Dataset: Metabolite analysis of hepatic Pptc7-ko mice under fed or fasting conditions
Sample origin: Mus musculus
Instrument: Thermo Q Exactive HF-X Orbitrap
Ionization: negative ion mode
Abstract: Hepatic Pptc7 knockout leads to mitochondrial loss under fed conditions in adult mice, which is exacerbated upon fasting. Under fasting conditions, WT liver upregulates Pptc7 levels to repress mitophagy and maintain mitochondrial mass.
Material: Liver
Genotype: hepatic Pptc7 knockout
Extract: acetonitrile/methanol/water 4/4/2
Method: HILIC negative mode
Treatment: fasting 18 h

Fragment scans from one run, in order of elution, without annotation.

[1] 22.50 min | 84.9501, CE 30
MZ;I(rel)
84.9501;100
68.9551;3

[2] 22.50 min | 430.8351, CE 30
MZ;I(rel)
412.8248;100
314.8733;3

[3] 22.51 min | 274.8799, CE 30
MZ;I(rel)
274.8807;100
232.9240;2

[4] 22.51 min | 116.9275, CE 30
MZ;I(rel)
116.9275;100
99.9247;10
73.0283;1

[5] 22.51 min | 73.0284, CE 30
MZ;I(rel)
73.0284;100
72.9920;5

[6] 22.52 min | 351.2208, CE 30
MZ;I(rel)
255.2327;100
274.8807;5
292.8911;4
269.2484;4
332.8439;3

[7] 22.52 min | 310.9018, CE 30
MZ;I(rel)
274.8809;100
292.8914;55

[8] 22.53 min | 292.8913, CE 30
MZ;I(rel)
274.8808;100
292.8913;24
232.9243;14

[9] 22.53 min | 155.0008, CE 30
MZ;I(rel)
59.0127;100
136.9359;3

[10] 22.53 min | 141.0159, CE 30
MZ;I(rel)
59.0127;100
141.0197;40
64.9823;16
125.0652;15
90.0260;12

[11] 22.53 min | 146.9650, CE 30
MZ;I(rel)
61.9873;100
118.1585;6
101.9989;6
125.0612;6

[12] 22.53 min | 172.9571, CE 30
MZ;I(rel)
154.9466;100
172.9573;13
